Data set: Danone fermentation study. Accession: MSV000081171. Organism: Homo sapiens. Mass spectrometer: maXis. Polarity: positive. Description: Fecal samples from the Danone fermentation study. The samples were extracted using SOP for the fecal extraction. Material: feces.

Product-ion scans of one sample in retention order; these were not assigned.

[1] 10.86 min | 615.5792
m/z 81.0289 [0.009], 87.0415 [0.030], 573.3618 [0.020], 611.8818 [0.026], 612.4172 [0.028], 613.3265 [0.013], 613.4224 [0.014], 613.5005 [0.011], 613.5676 [0.011], 615.5809 [1.000].

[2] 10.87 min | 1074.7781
m/z 99.0798 [0.255], 389.2493 [0.265], 505.3337 [0.285], 679.4756 [0.302], 680.4724 [0.302], 795.5306 [0.399], 796.5476 [0.268], 853.5955 [0.346], 911.6346 [0.389], 1074.7712 [1.000].

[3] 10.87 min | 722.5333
m/z 81.0309 [0.476], 99.0778 [0.505], 215.1470 [0.433], 380.2462 [0.526], 438.2914 [0.690], 496.3320 [0.593], 505.3292 [0.493], 621.4175 [0.647], 679.4533 [0.435], 685.4357 [1.000].

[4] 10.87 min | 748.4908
m/z 676.5861 [0.177], 677.5947 [0.181], 725.4972 [0.891], 725.8315 [1.000], 726.1709 [0.586], 726.4965 [0.363], 744.5114 [0.309], 744.8480 [0.202], 745.1804 [0.344], 745.5151 [0.172].

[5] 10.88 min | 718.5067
m/z 87.0427 [0.619], 99.0804 [0.614], 117.0898 [1.000], 244.1647 [0.603], 305.8705 [0.593], 380.2494 [0.561], 389.2563 [0.667], 447.2952 [0.714], 467.3090 [0.820], 525.3494 [0.759].

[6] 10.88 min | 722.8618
m/z 99.0795 [0.480], 117.0907 [0.802], 325.2189 [0.623], 389.2518 [0.511], 447.2923 [0.579], 467.3084 [0.583], 496.3269 [0.533], 563.3730 [0.542], 679.4633 [0.636], 685.4402 [1.000].

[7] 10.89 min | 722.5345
m/z 117.0894 [0.733], 175.1332 [1.000], 305.8730 [0.513], 306.2058 [0.552], 409.2692 [0.682], 438.2845 [0.513], 467.3097 [0.896], 496.3387 [0.649], 563.3745 [0.573], 679.4615 [0.737].

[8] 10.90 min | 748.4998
m/z 365.1320 [0.114], 724.8218 [0.101], 725.5009 [0.818], 725.8315 [1.000], 726.1682 [0.656], 726.5142 [0.549], 726.8316 [0.204], 744.4985 [0.155], 744.8373 [0.204], 745.1750 [0.386].

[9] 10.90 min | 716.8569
m/z 117.0892 [0.902], 233.1776 [0.808], 247.8311 [0.768], 286.8586 [0.714], 305.8713 [0.852], 389.2538 [0.623], 409.2654 [0.772], 447.2915 [0.833], 467.3148 [1.000], 525.3584 [0.786].

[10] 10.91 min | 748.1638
m/z 615.5757 [0.104], 725.4965 [0.692], 725.8336 [1.000], 726.1656 [0.749], 726.4980 [0.473], 726.8544 [0.123], 744.5135 [0.345], 744.8427 [0.315], 745.1791 [0.256], 745.5217 [0.150].

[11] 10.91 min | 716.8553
m/z 99.0792 [0.866], 117.0897 [0.580], 175.1326 [0.788], 233.1740 [0.746], 380.2448 [0.625], 409.2657 [0.642], 438.2884 [0.746], 447.2944 [0.651], 467.3089 [1.000], 505.3355 [0.710].

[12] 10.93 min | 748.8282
m/z 725.5012 [1.000], 725.8315 [0.873], 726.1674 [0.574], 726.4942 [0.261], 726.7786 [0.083], 726.8292 [0.298], 744.8351 [0.102], 745.1804 [0.271], 745.5054 [0.266], 745.8491 [0.086].

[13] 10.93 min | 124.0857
m/z 78.0336 [0.008], 83.0592 [0.034], 105.9542 [0.009], 107.0576 [0.013], 124.0858 [1.000].

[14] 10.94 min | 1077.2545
m/z 679.4616 [0.026], 737.4937 [0.015], 795.5597 [0.016], 853.5871 [0.023], 911.6237 [0.014], 1074.2755 [0.097], 1074.7758 [0.108], 1075.2794 [0.079], 1075.7201 [0.062], 1077.2533 [1.000].

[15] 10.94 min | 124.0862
m/z 123.0520 [0.016], 123.0908 [0.370], 123.9633 [0.126], 124.0396 [0.021], 124.0864 [1.000].

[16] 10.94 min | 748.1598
m/z 725.4988 [0.825], 725.8344 [1.000], 726.1687 [0.386], 726.4983 [0.238], 726.8406 [0.155], 744.1579 [0.183], 744.4991 [0.450], 744.8378 [0.332], 745.1780 [0.310], 745.5200 [0.134].

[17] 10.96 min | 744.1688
m/z 87.0429 [0.126], 203.1250 [0.158], 724.8295 [0.123], 725.4902 [0.702], 725.8364 [1.000], 726.1672 [0.352], 726.4958 [0.255], 740.8173 [0.123], 742.5259 [0.403], 744.1633 [0.896].

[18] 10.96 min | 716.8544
m/z 117.0900 [1.000], 247.8310 [0.990], 267.1770 [0.833], 325.2189 [0.817], 380.2450 [0.812], 389.2509 [0.807], 438.2863 [0.851], 467.3079 [0.995], 505.3349 [0.861], 679.4644 [0.822].

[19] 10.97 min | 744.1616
m/z 87.0424 [0.232], 99.0794 [0.137], 725.5002 [0.945], 725.8305 [0.951], 726.1670 [0.384], 726.5096 [0.148], 741.1791 [0.161], 741.5644 [0.105], 742.5074 [0.376], 744.1608 [1.000].

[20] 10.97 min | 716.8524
m/z 117.0896 [1.000], 175.1327 [0.566], 247.8295 [0.532], 267.1731 [0.546], 380.2471 [0.586], 409.2655 [0.882], 438.2883 [0.930], 447.2939 [0.566], 467.3084 [0.582], 467.8095 [0.532].

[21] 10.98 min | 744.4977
m/z 87.0415 [0.096], 164.9202 [0.140], 725.4991 [0.978], 725.8303 [0.846], 726.1665 [0.636], 726.5039 [0.298], 741.5371 [0.092], 742.5041 [0.220], 742.8521 [0.393], 744.4980 [1.000].

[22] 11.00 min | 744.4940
m/z 81.0302 [0.106], 87.0429 [0.079], 164.9212 [0.089], 725.4985 [0.461], 725.8392 [0.615], 726.1669 [0.281], 741.6296 [0.056], 742.5126 [0.162], 742.8416 [0.204], 744.5003 [1.000].

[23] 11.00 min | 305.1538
m/z 80.9458 [0.021], 91.0502 [0.041], 138.9083 [0.023], 189.1081 [0.042], 212.2318 [0.086], 212.2580 [0.029], 243.0217 [0.029], 244.0481 [0.017], 305.1570 [1.000].

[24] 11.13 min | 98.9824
m/z 78.0000 [0.007], 80.9729 [0.023], 87.0027 [0.126], 88.0037 [0.013], 90.9453 [0.021], 95.9832 [0.010], 96.0083 [0.135], 96.1270 [0.010], 97.0084 [0.041], 98.9831 [1.000].

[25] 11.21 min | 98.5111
m/z 78.0000 [0.124], 80.9713 [0.052], 86.0049 [0.114], 87.0032 [1.000], 88.0003 [0.045], 89.9612 [0.025], 95.0106 [0.035], 96.0069 [0.536], 97.0068 [0.178].

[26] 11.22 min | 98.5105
m/z 78.9213 [0.055], 78.9995 [0.076], 87.0027 [1.000], 87.0361 [0.051], 88.0044 [0.062], 90.9458 [0.167], 95.0083 [0.058], 96.0088 [0.738], 96.0361 [0.055], 97.0085 [0.340].

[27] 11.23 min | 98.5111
m/z 77.9980 [0.115], 80.9744 [0.037], 87.0027 [1.000], 96.0076 [0.672], 97.0080 [0.131].

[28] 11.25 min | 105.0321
m/z 77.0359 [0.118], 95.0453 [0.070], 98.0012 [0.068], 105.0330 [1.000].

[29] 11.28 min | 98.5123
m/z 74.9521 [0.049], 77.9973 [0.180], 80.9750 [0.039], 87.0034 [1.000], 88.9571 [0.068], 95.9848 [0.068], 96.0084 [0.662], 97.0071 [0.153].

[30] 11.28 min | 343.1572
m/z 105.0331 [0.204], 163.0750 [1.000], 164.0347 [0.028], 164.0776 [0.188], 283.0235 [0.035], 289.8525 [0.031], 295.8538 [0.029], 311.8696 [0.040], 317.8868 [0.029], 319.0351 [0.030].

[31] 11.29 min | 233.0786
m/z 105.0315 [0.171], 152.8969 [0.102], 162.8990 [0.153], 170.9133 [0.198], 188.9247 [0.551], 191.0591 [0.117], 193.9338 [0.371], 198.9296 [0.105], 211.9387 [0.617], 233.0786 [1.000].

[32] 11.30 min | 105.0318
m/z 77.0378 [0.130], 91.9238 [0.076], 95.0498 [0.170], 97.0102 [0.071], 105.0311 [1.000].

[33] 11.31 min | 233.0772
m/z 105.0328 [0.221], 150.9847 [0.088], 178.9134 [0.086], 188.9230 [0.265], 193.9282 [0.135], 196.9363 [0.091], 209.0734 [0.138], 210.9333 [0.243], 211.9428 [0.367], 233.0791 [1.000].

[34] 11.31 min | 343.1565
m/z 105.0321 [0.250], 135.1027 [0.033], 163.0373 [0.032], 163.0748 [1.000], 164.0786 [0.121], 238.9435 [0.039], 245.9546 [0.038], 304.8664 [0.046], 307.3646 [0.035], 335.8578 [0.037].

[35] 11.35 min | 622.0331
m/z 149.0587 [0.148], 183.9550 [0.110], 245.9347 [0.095], 274.9320 [0.083], 309.9522 [0.118], 311.9506 [0.112], 539.9314 [0.083], 540.0122 [0.199], 557.7343 [0.095], 622.0258 [1.000].

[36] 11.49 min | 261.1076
m/z 98.9856 [0.051], 155.9792 [0.082], 207.1274 [0.054], 213.9369 [0.091], 214.9012 [0.062], 216.9366 [0.088], 220.9293 [0.051], 234.0053 [0.059], 238.9245 [0.057], 261.1096 [1.000].

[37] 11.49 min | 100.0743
m/z 78.9966 [0.071], 82.0655 [0.064], 83.0819 [0.076], 87.0013 [0.080], 90.9444 [0.055], 96.0056 [0.087], 97.0091 [0.099], 98.0052 [0.087], 100.0742 [1.000].

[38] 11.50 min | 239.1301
m/z 105.0318 [0.228], 123.0413 [0.097], 163.0742 [1.000], 164.0806 [0.155], 170.9132 [0.148], 178.9514 [0.097], 188.9276 [0.116], 211.9374 [0.160], 215.9483 [0.087], 229.9545 [0.090].

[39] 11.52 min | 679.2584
m/z 105.0320 [0.074], 241.8696 [0.071], 337.1052 [0.810], 338.1107 [0.149], 365.1365 [1.000], 366.1398 [0.238], 369.2780 [0.083], 550.7256 [0.077], 596.3765 [0.086], 637.5736 [0.143].

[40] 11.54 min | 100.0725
m/z 80.9732 [0.053], 82.0638 [0.047], 87.0046 [0.046], 88.0036 [0.032], 90.9433 [0.072], 97.0276 [0.074], 100.0739 [1.000].

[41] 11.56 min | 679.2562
m/z 163.0672 [0.104], 197.0144 [0.118], 337.1019 [0.365], 365.1376 [1.000], 366.1406 [0.163], 412.8386 [0.079], 572.2529 [0.087], 605.4427 [0.087], 617.8669 [0.081], 630.6721 [0.090].

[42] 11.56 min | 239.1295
m/z 105.0317 [0.611], 136.9319 [0.072], 150.9862 [0.102], 163.0746 [1.000], 164.0813 [0.095], 169.9071 [0.069], 179.1012 [0.072], 180.9065 [0.092], 188.9236 [0.258], 211.8605 [0.082].

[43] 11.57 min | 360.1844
m/z 105.0336 [0.120], 106.0350 [0.022], 163.0745 [1.000], 164.0792 [0.124], 235.9968 [0.019], 283.9014 [0.019], 295.8766 [0.025], 314.8676 [0.043], 337.8871 [0.034], 346.3603 [0.018].

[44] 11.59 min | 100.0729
m/z 84.9962 [0.071], 100.0751 [1.000].

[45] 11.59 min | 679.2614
m/z 149.0604 [0.057], 324.8510 [0.048], 337.0484 [0.052], 337.1052 [0.446], 338.1056 [0.149], 365.0949 [0.085], 365.1388 [1.000], 366.1386 [0.099], 561.8216 [0.050], 578.8872 [0.064].

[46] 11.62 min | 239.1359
m/z 105.0327 [0.273], 109.1018 [0.075], 163.0443 [0.104], 163.0756 [1.000], 164.0815 [0.115], 178.9541 [0.066], 181.9144 [0.070], 188.9251 [0.141], 211.9416 [0.097], 233.9208 [0.154].

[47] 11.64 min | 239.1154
m/z 95.0491 [0.196], 105.0326 [0.950], 132.8888 [0.112], 160.9395 [0.183], 163.0750 [1.000], 164.0840 [0.121], 182.1168 [0.115], 195.0453 [0.112], 211.9382 [0.217], 232.9499 [0.165].

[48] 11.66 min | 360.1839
m/z 102.9616 [0.020], 105.0322 [0.172], 163.0748 [1.000], 164.0773 [0.195], 262.8904 [0.028], 285.9037 [0.020], 295.8869 [0.019], 314.8654 [0.030], 332.8838 [0.026], 347.3482 [0.017].

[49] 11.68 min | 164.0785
m/z 77.9282 [0.110], 93.9042 [0.128], 105.0323 [1.000], 119.0450 [0.100], 124.0864 [0.117], 136.9487 [0.107], 140.9480 [0.076], 148.0597 [0.062], 148.0845 [0.103], 164.0779 [0.286].

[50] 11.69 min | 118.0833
m/z 104.9380 [0.070], 118.0866 [1.000].

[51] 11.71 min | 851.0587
m/z 548.7498 [0.062], 656.9869 [0.059], 675.9908 [0.125], 724.5575 [0.068], 737.5951 [0.062], 768.3174 [0.073], 792.1421 [0.068], 807.9997 [1.000], 809.0236 [0.090], 851.0489 [0.103].

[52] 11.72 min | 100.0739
m/z 78.9981 [0.078], 80.9729 [0.116], 82.0638 [0.055], 88.0252 [0.090], 90.9450 [0.040], 98.0052 [0.138], 100.0738 [1.000].

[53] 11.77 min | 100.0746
m/z 80.9698 [0.055], 90.9445 [0.048], 100.0741 [1.000].

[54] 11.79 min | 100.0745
m/z 88.0047 [0.098], 98.0041 [0.031], 100.0747 [1.000].

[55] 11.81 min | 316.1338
m/z 105.0319 [0.109], 148.9930 [0.010], 149.0585 [1.000], 150.0628 [0.126].

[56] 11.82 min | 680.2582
m/z 334.8684 [0.065], 337.1068 [0.516], 338.1045 [0.096], 365.1349 [1.000], 366.1362 [0.363], 367.1574 [0.061], 468.9448 [0.063], 477.6905 [0.054], 552.7985 [0.060], 564.6884 [0.063].

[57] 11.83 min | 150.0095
m/z 77.0412 [0.098], 90.9493 [0.072], 95.0466 [0.069], 104.9640 [0.098], 105.0330 [1.000], 106.0352 [0.079], 127.9687 [0.062].

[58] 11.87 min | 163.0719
m/z 77.0378 [0.054], 99.0085 [0.056], 105.0329 [0.589], 106.0334 [0.157], 119.0036 [0.043], 119.0859 [0.040], 123.0465 [0.065], 163.0745 [1.000].

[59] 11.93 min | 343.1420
m/z 92.0579 [0.028], 105.0320 [0.315], 119.0833 [0.026], 163.0751 [1.000], 164.0764 [0.152], 220.9306 [0.029], 226.9817 [0.029], 276.0102 [0.039], 280.8803 [0.025], 298.0551 [0.039].

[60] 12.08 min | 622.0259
m/z 243.9437 [0.119], 247.9317 [0.135], 337.1107 [0.232], 351.9584 [0.107], 393.9764 [0.091], 428.9326 [0.100], 463.8393 [0.103], 477.9948 [0.094], 587.3799 [0.107], 622.0266 [1.000].
